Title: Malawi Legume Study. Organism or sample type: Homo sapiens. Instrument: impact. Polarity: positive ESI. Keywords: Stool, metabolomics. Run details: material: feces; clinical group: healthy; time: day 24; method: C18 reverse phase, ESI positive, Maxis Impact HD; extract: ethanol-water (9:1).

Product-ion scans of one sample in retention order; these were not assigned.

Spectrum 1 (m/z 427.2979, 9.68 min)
-----
[90.977,999]
[101.076,197]
[124.073,204]
[126.031,211]
[135.112,253]
[158.969,373]
[160.121,225]
[177.084,260]
[190.899,260]
[205.206,211]
[208.911,415]
[213.132,281]
[226.957,887]
[230.899,246]
[259.882,211]
[295.153,204]
[357.004,218]
[423.992,303]
[424.985,218]
[425.164,415]
[425.216,295]
[425.285,253]
-----

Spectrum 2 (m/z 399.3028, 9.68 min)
-----
[90.975,52]
[147.014,38]
[147.093,38]
[148.011,35]
[156.995,55]
[158.989,32]
[170.037,39]
[181.089,36]
[195.111,52]
[230.042,35]
[263.123,36]
[263.958,33]
[282.831,49]
[294.938,32]
[295.188,36]
[299.158,32]
[327.172,33]
[351.136,41]
[352.801,41]
[370.172,50]
[397.245,33]
[399.307,999]
-----

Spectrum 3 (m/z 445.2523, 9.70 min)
-----
[80.948,244]
[90.062,128]
[179.070,128]
[181.087,161]
[187.036,128]
[191.041,111]
[234.082,153]
[239.114,136]
[269.135,116]
[276.030,111]
[287.102,107]
[311.992,153]
[315.089,124]
[331.943,111]
[369.062,120]
[399.228,165]
[401.042,120]
[443.210,231]
[443.258,305]
[443.301,417]
[443.336,999]
[443.670,140]
-----

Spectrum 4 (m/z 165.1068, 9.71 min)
-----
[80.948,23]
[83.061,24]
[85.045,30]
[97.074,28]
[107.062,31]
[123.090,96]
[123.999,30]
[124.088,999]
[125.083,44]
[147.090,47]
[148.090,103]
[149.067,29]
[149.087,22]
[151.989,39]
[163.096,41]
-----

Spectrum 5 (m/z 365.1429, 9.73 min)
-----
[90.975,801]
[148.120,207]
[158.971,405]
[166.047,198]
[184.980,245]
[226.950,999]
[230.980,217]
[248.063,330]
[252.877,273]
[259.122,189]
[277.219,226]
[296.117,255]
[299.155,198]
[305.131,302]
[307.152,217]
[309.136,273]
[321.912,245]
[322.076,236]
[328.181,226]
[363.143,311]
[363.175,264]
[363.288,321]
-----

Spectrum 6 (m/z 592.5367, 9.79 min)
-----
[107.087,97]
[109.100,114]
[111.068,89]
[151.141,125]
[207.171,116]
[213.183,95]
[226.947,125]
[227.178,100]
[235.954,144]
[245.227,539]
[263.239,999]
[264.245,138]
[309.282,555]
[310.282,97]
[310.315,97]
[550.995,135]
[589.346,233]
[589.415,103]
[589.502,498]
[590.353,160]
[590.476,187]
[590.504,222]
-----

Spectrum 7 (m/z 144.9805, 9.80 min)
-----
[85.040,24]
[121.966,999]
[122.970,22]
[123.965,73]
[131.961,102]
[144.982,206]
-----

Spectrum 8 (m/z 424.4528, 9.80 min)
-----
[83.061,107]
[89.058,107]
[90.976,252]
[95.087,107]
[101.075,111]
[122.067,156]
[129.058,126]
[132.984,141]
[133.085,114]
[168.113,118]
[181.081,229]
[211.087,160]
[217.105,103]
[223.104,103]
[226.954,160]
[267.154,137]
[286.987,145]
[309.119,107]
[332.356,130]
[385.182,168]
[422.211,172]
[424.456,999]
-----

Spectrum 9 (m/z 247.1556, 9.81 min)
-----
[83.061,33]
[119.036,36]
[124.086,999]
[125.021,41]
[125.087,111]
[148.089,85]
[158.031,39]
[165.105,50]
[178.011,50]
[187.122,38]
[190.077,50]
[206.137,86]
[208.155,31]
[229.791,39]
[230.132,38]
-----

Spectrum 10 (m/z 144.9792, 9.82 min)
-----
[121.966,999]
[122.968,28]
[123.966,50]
[131.961,119]
[144.982,239]
-----

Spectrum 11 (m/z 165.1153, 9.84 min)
-----
[82.030,38]
[83.058,42]
[84.047,48]
[85.033,27]
[119.975,36]
[124.042,51]
[124.087,999]
[125.070,152]
[147.093,35]
[148.061,30]
[148.087,149]
[149.091,28]
-----

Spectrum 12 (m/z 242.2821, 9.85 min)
-----
[85.099,76]
[90.975,73]
[123.080,43]
[165.139,52]
[176.036,49]
[184.106,92]
[200.118,52]
[219.951,52]
[225.118,57]
[242.285,999]
-----

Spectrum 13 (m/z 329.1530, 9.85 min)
-----
[83.009,580]
[91.054,520]
[121.068,380]
[124.085,779]
[125.068,819]
[144.112,480]
[149.064,939]
[166.099,999]
[183.065,480]
[207.132,460]
[208.129,480]
[213.980,559]
[231.129,400]
[235.096,460]
[253.125,480]
[268.165,400]
[283.154,779]
[297.169,480]
[308.795,879]
[313.150,400]
[327.133,640]
[327.180,380]
-----

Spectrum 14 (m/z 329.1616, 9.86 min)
-----
[124.085,41]
[149.060,64]
[163.111,36]
[165.114,45]
[183.034,58]
[183.061,41]
[197.075,139]
[199.090,38]
[204.861,49]
[207.122,128]
[255.117,102]
[274.731,55]
[287.142,38]
[301.101,41]
[302.153,60]
[313.220,58]
[314.121,62]
[327.134,38]
[327.149,55]
[327.182,53]
[327.255,75]
[329.158,999]
-----

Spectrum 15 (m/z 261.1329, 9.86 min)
-----
[124.075,38]
[126.027,54]
[143.103,56]
[177.090,50]
[185.098,36]
[194.974,45]
[215.887,79]
[243.085,66]
[247.993,38]
[261.130,999]
-----

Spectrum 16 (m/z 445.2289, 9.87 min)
-----
[90.973,62]
[123.039,93]
[125.012,71]
[177.027,84]
[179.066,142]
[213.119,65]
[255.123,71]
[259.038,127]
[300.055,68]
[315.095,133]
[331.940,114]
[377.231,84]
[379.229,80]
[386.326,65]
[389.176,93]
[398.963,84]
[399.230,136]
[442.259,65]
[443.176,65]
[443.224,99]
[443.297,359]
[443.337,999]
-----

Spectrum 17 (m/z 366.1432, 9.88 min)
-----
[87.047,49]
[96.086,47]
[121.060,53]
[147.015,47]
[158.963,47]
[179.099,69]
[181.085,51]
[191.056,75]
[195.969,53]
[223.100,66]
[249.114,55]
[252.115,51]
[275.113,53]
[297.161,64]
[298.951,66]
[300.106,53]
[306.148,49]
[323.152,60]
[324.133,53]
[325.168,55]
[364.173,47]
[366.141,999]
-----

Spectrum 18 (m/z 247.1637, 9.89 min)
-----
[124.086,999]
[125.088,100]
[145.033,41]
[146.074,54]
[147.095,46]
[148.087,41]
[153.979,39]
[162.137,35]
[164.125,78]
[165.113,126]
[189.114,63]
[200.028,67]
[203.065,41]
[205.024,78]
[228.117,72]
[230.053,70]
[230.125,72]
-----

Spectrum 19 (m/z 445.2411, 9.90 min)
-----
[95.046,33]
[100.110,45]
[101.037,25]
[127.076,21]
[139.013,24]
[153.053,26]
[177.030,26]
[179.060,24]
[181.126,29]
[197.078,57]
[223.091,21]
[237.135,25]
[259.036,22]
[259.134,21]
[275.157,23]
[287.160,22]
[341.197,44]
[359.301,21]
[389.176,37]
[443.224,192]
[443.334,281]
[445.237,999]
-----

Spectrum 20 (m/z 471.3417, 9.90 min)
-----
[123.042,999]
[133.083,702]
[158.961,810]
[176.104,513]
[183.061,621]
[191.184,864]
[192.185,648]
[205.116,540]
[209.079,837]
[212.237,675]
[242.156,648]
[349.153,621]
[361.800,810]
[391.469,675]
[409.241,540]
[424.360,864]
[430.980,513]
[454.144,513]
[468.241,648]
[469.203,513]
[469.249,999]
[469.314,891]
-----

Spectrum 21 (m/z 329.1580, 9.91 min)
-----
[90.975,52]
[104.990,78]
[123.039,63]
[124.086,127]
[125.088,60]
[137.050,69]
[138.059,56]
[148.011,52]
[179.069,52]
[181.046,52]
[183.066,86]
[193.193,58]
[207.126,95]
[211.090,56]
[240.263,58]
[255.185,54]
[287.057,54]
[295.193,86]
[327.149,73]
[327.184,63]
[327.260,52]
[329.157,999]
-----

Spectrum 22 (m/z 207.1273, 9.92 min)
-----
[83.060,140]
[84.034,49]
[124.081,77]
[125.066,107]
[136.086,55]
[138.079,74]
[146.058,96]
[147.021,60]
[148.086,175]
[150.069,79]
[150.126,44]
[162.103,71]
[164.082,63]
[165.115,627]
[166.101,309]
[167.095,88]
[168.951,68]
[177.081,71]
[178.091,63]
[190.094,104]
[205.157,82]
[207.127,999]
-----

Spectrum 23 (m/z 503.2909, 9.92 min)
-----
[123.042,415]
[132.089,369]
[179.050,369]
[183.067,446]
[211.096,338]
[310.161,369]
[311.174,369]
[313.204,446]
[318.247,492]
[363.190,523]
[363.218,507]
[387.361,338]
[399.237,323]
[411.237,369]
[443.205,369]
[443.238,323]
[447.379,384]
[457.270,661]
[500.237,323]
[501.264,938]
[501.322,400]
[501.360,999]
-----

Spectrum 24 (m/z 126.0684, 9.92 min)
-----
[85.076,123]
[124.086,243]
[126.066,999]
-----

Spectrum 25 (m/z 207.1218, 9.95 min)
-----
[125.075,120]
[125.109,55]
[133.078,67]
[140.067,41]
[148.084,313]
[150.067,84]
[165.074,57]
[165.113,633]
[166.096,151]
[166.121,96]
[167.094,98]
[184.971,55]
[189.019,43]
[207.124,999]
-----

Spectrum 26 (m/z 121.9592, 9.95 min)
-----
[83.059,999]
[120.078,793]
-----

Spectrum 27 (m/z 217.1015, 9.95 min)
-----
[80.947,823]
[121.084,352]
[159.078,509]
[160.061,568]
[160.100,314]
[163.122,999]
[173.106,568]
[176.093,392]
[188.087,509]
[192.086,450]
-----

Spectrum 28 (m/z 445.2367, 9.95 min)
-----
[91.053,54]
[123.080,44]
[179.071,40]
[181.084,60]
[195.102,54]
[239.098,36]
[299.147,56]
[315.095,52]
[316.089,38]
[341.188,46]
[343.174,75]
[345.178,54]
[367.131,44]
[385.206,36]
[389.667,36]
[399.234,192]
[402.199,40]
[402.872,38]
[442.203,46]
[443.219,277]
[443.339,613]
[445.237,999]
-----

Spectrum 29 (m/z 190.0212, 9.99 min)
-----
[87.977,617]
[104.007,999]
[105.003,44]
[118.069,113]
[123.019,194]
[125.064,55]
[130.014,105]
[132.080,69]
[133.075,58]
[147.009,75]
[148.007,44]
[148.081,47]
[149.090,55]
[151.101,77]
[165.974,75]
[174.042,55]
[175.108,64]
[183.971,55]
[187.782,53]
[190.021,66]
-----

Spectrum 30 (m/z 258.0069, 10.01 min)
-----
[87.979,263]
[90.978,999]
[104.005,62]
[110.108,97]
[124.084,78]
[132.978,114]
[155.968,55]
[172.991,107]
[173.102,55]
[174.097,94]
[184.094,97]
[187.125,75]
[189.021,68]
[189.065,104]
[190.014,120]
[198.107,75]
[203.126,55]
[217.009,91]
[217.110,78]
[231.930,65]
-----

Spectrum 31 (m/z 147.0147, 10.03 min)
-----
[95.952,21]
[104.047,45]
[105.954,50]
[122.967,24]
[123.964,999]
[130.026,35]
[133.959,95]
-----

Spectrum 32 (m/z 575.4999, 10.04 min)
-----
[82.942,71]
[158.961,90]
[191.106,102]
[193.076,76]
[270.711,73]
[295.310,71]
[334.281,71]
[345.328,73]
[346.927,76]
[363.212,73]
[374.171,79]
[375.999,99]
[409.221,87]
[477.476,110]
[529.943,73]
[555.491,71]
[555.562,175]
[572.306,104]
[573.362,533]
[573.481,127]
[573.577,610]
[575.500,999]
-----

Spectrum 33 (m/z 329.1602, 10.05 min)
-----
[90.974,129]
[105.004,98]
[108.986,47]
[124.083,35]
[132.987,45]
[137.059,54]
[149.056,49]
[184.208,44]
[191.891,33]
[200.106,36]
[205.105,42]
[209.131,58]
[225.109,38]
[229.137,45]
[237.148,47]
[255.101,35]
[263.958,73]
[283.148,36]
[290.957,51]
[293.178,40]
[327.176,64]
[329.158,999]
-----

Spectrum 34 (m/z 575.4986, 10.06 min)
-----
[87.977,114]
[118.989,72]
[147.003,72]
[150.060,77]
[158.966,85]
[193.096,109]
[205.051,70]
[226.953,105]
[310.309,68]
[313.169,72]
[337.128,74]
[367.177,66]
[370.001,77]
[371.162,70]
[404.932,66]
[429.244,68]
[444.432,74]
[555.563,87]
[573.369,441]
[573.516,90]
[573.594,142]
[575.498,999]
-----

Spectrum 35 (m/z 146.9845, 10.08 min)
-----
[100.111,21]
[100.959,22]
[121.967,33]
[123.964,999]
[133.960,26]
-----

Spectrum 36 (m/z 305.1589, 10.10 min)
-----
[91.054,49]
[158.962,61]
[168.037,288]
[169.032,115]
[170.029,63]
[190.021,112]
[191.019,44]
[208.110,37]
[212.228,59]
[233.109,51]
[239.996,82]
[246.159,44]
[248.102,49]
[259.000,44]
[262.103,65]
[265.059,40]
[291.933,42]
[303.101,56]
[303.150,77]
[305.158,999]
-----

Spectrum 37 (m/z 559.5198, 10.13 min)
-----
[90.957,76]
[101.071,97]
[134.869,76]
[193.989,99]
[195.132,112]
[216.919,110]
[256.122,70]
[264.184,107]
[285.099,73]
[326.222,78]
[357.055,73]
[381.921,107]
[389.146,91]
[396.015,70]
[410.665,110]
[430.918,73]
[515.303,104]
[556.315,115]
[556.360,76]
[557.362,94]
[557.410,112]
[559.519,999]
-----

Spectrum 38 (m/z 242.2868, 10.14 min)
-----
[87.971,373]
[107.966,386]
[125.085,253]
[125.981,333]
[152.959,240]
[172.979,386]
[173.979,333]
[174.992,346]
[195.971,999]
[196.991,440]
[197.102,320]
[197.996,213]
[203.130,413]
[213.977,400]
-----

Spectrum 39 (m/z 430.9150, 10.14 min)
-----
[90.977,311]
[124.085,54]
[156.020,54]
[158.966,339]
[163.071,56]
[178.994,61]
[184.082,59]
[190.014,54]
[226.951,999]
[230.150,61]
[247.979,51]
[276.035,51]
[295.916,97]
[297.101,51]
[307.123,59]
[310.179,92]
[340.160,61]
[362.928,168]
[363.227,56]
[365.140,99]
[428.317,194]
[429.290,522]
-----

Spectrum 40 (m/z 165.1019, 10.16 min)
-----
[83.059,44]
[107.062,111]
[119.975,27]
[123.095,41]
[124.087,999]
[125.079,155]
[139.078,27]
[147.073,44]
[148.086,111]
-----

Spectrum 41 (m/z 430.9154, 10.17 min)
-----
[90.976,264]
[101.070,137]
[122.069,77]
[123.042,127]
[123.115,63]
[125.095,71]
[158.965,174]
[190.006,61]
[191.021,100]
[226.756,63]
[226.951,999]
[233.023,130]
[236.073,66]
[257.125,69]
[363.104,209]
[365.143,66]
[383.285,71]
[428.182,63]
[428.291,164]
[428.320,235]
[429.208,124]
[429.290,693]
-----

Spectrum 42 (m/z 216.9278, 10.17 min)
-----
[80.948,513]
[90.977,999]
[136.050,338]
[136.084,284]
[147.985,230]
[148.935,297]
[175.112,257]
[177.114,257]
[181.118,216]
-----

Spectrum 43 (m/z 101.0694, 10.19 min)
-----
[83.085,31]
[101.071,999]
-----

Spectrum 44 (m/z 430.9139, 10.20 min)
-----
[90.974,167]
[141.093,79]
[151.021,59]
[152.968,83]
[153.994,61]
[158.970,68]
[167.106,64]
[182.960,53]
[209.074,53]
[216.917,53]
[223.089,72]
[226.953,999]
[283.053,55]
[295.884,53]
[296.098,75]
[381.003,57]
[388.974,59]
[428.314,121]
[429.223,92]
[429.282,645]
[429.315,252]
[429.384,88]
-----

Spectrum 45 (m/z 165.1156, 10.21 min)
-----
[83.061,29]
[85.048,29]
[105.051,22]
[107.063,25]
[124.086,999]
[125.090,107]
[126.086,38]
[138.069,29]
[147.091,44]
[148.089,152]
-----

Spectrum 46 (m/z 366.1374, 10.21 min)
-----
[85.068,78]
[158.961,85]
[170.034,102]
[179.069,68]
[181.007,115]
[200.952,68]
[221.082,82]
[231.076,126]
[234.021,82]
[243.098,68]
[253.937,75]
[255.928,61]
[266.080,68]
[295.122,54]
[295.869,112]
[299.117,65]
[307.151,95]
[322.163,75]
[324.184,71]
[337.193,109]
[364.148,71]
[366.141,999]
-----

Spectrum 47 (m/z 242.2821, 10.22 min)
-----
[85.101,60]
[107.966,60]
[124.084,40]
[133.085,62]
[160.092,37]
[195.972,106]
[199.123,65]
[202.142,44]
[204.828,37]
[242.285,999]
-----

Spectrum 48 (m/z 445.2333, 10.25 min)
-----
[87.047,51]
[90.974,69]
[101.073,45]
[157.082,47]
[168.056,59]
[177.030,47]
[205.161,55]
[231.043,61]
[233.027,45]
[250.052,41]
[284.172,55]
[333.106,49]
[336.981,49]
[369.198,63]
[371.159,59]
[377.164,55]
[389.172,45]
[399.231,122]
[409.287,41]
[442.241,63]
[443.331,579]
[445.239,999]
-----

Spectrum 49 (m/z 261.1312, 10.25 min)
-----
[85.076,64]
[90.976,144]
[109.058,58]
[126.026,122]
[131.085,38]
[146.095,42]
[166.015,58]
[173.991,42]
[174.093,62]
[215.049,55]
[223.144,38]
[240.103,53]
[245.159,53]
[261.130,999]
-----

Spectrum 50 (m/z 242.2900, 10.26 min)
-----
[97.091,891]
[107.967,702]
[121.071,675]
[130.954,756]
[133.973,432]
[135.991,999]
[137.081,513]
[176.001,567]
[185.115,783]
[193.966,864]
[198.124,702]
[200.096,486]
[200.122,783]
[226.116,459]
[229.128,837]
-----

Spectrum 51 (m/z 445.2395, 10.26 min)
-----
[111.045,64]
[128.062,76]
[136.009,62]
[157.090,74]
[179.071,68]
[308.967,62]
[315.095,49]
[334.108,39]
[341.185,146]
[369.193,66]
[371.156,80]
[389.184,64]
[399.237,62]
[399.947,70]
[405.266,56]
[413.361,56]
[429.218,56]
[442.244,72]
[443.150,43]
[443.222,70]
[443.336,564]
[445.239,999]
-----

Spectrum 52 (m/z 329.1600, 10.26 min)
-----
[90.979,95]
[105.002,65]
[116.103,61]
[124.089,40]
[137.053,65]
[149.060,91]
[165.119,89]
[167.105,40]
[195.105,71]
[207.122,77]
[231.122,47]
[240.252,61]
[255.122,140]
[260.163,49]
[274.258,57]
[280.968,67]
[283.155,47]
[283.896,38]
[284.151,49]
[286.132,38]
[327.173,99]
[329.158,999]
-----

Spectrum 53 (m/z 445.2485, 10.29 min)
-----
[90.977,60]
[179.074,51]
[181.079,49]
[183.046,47]
[195.976,58]
[235.135,46]
[255.032,38]
[256.123,51]
[259.051,46]
[260.040,38]
[279.228,37]
[287.108,42]
[311.144,44]
[313.107,51]
[315.099,115]
[345.201,47]
[369.184,37]
[387.220,44]
[399.226,91]
[400.237,42]
[443.221,197]
[443.334,999]
-----

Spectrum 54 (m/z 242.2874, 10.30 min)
-----
[85.100,139]
[86.993,46]
[90.978,70]
[107.969,67]
[134.060,62]
[148.087,70]
[155.180,54]
[204.062,44]
[204.082,44]
[225.115,57]
[242.285,999]
-----

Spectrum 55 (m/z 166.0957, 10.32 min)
-----
[84.046,81]
[109.075,18]
[123.073,23]
[124.087,795]
[125.072,75]
[125.086,95]
[148.057,24]
[148.086,62]
[166.097,999]
-----

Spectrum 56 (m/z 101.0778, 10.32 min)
-----
[83.088,999]
-----

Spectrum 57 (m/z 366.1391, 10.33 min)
-----
[87.974,81]
[123.040,77]
[125.022,91]
[151.006,108]
[163.078,87]
[190.904,77]
[195.102,54]
[215.104,67]
[226.948,67]
[229.105,87]
[230.982,124]
[233.069,98]
[235.098,84]
[253.106,84]
[280.206,108]
[293.142,192]
[299.116,91]
[305.106,74]
[322.949,91]
[362.986,61]
[364.197,155]
[366.139,999]
-----

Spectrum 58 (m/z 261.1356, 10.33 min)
-----
[90.977,879]
[104.999,320]
[121.076,419]
[125.897,459]
[126.007,360]
[126.024,959]
[134.071,479]
[150.100,419]
[158.963,999]
[176.147,419]
[204.155,419]
[220.112,459]
[245.167,360]
[247.127,339]
[259.117,539]
-----

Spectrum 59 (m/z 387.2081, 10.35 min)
-----
[87.975,124]
[99.047,96]
[101.073,100]
[119.088,108]
[136.053,96]
[137.055,128]
[183.065,249]
[193.091,108]
[197.084,152]
[215.027,128]
[255.120,289]
[283.153,156]
[325.157,96]
[326.162,96]
[333.350,140]
[342.024,96]
[370.302,104]
[384.298,112]
[385.106,132]
[385.188,213]
[385.259,999]
[385.302,510]
-----

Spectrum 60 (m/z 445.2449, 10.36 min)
-----
[89.061,59]
[100.112,46]
[101.074,67]
[147.086,63]
[167.107,48]
[171.092,59]
[179.052,52]
[179.065,48]
[226.008,71]
[259.034,73]
[280.032,50]
[315.098,52]
[371.207,48]
[375.132,50]
[389.164,107]
[399.213,48]
[399.242,52]
[442.210,57]
[443.187,71]
[443.241,94]
[443.294,138]
[443.335,999]
-----

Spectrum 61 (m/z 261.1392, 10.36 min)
-----
[121.091,615]
[135.076,615]
[173.988,564]
[177.064,999]
[204.151,615]
[216.146,487]
[217.883,589]
[233.106,820]
-----

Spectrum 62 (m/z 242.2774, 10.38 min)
-----
[85.104,787]
[159.095,847]
[183.070,999]
[189.120,605]
[218.039,757]
[225.059,575]
-----

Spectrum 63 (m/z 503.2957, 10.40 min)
-----
[83.059,297]
[137.039,307]
[195.106,158]
[233.021,218]
[234.829,316]
[241.113,208]
[329.156,188]
[335.162,267]
[337.113,257]
[405.189,198]
[440.233,168]
[441.253,208]
[446.363,228]
[468.235,307]
[484.544,287]
[500.275,208]
[500.413,208]
[501.340,999]
[501.415,366]
-----
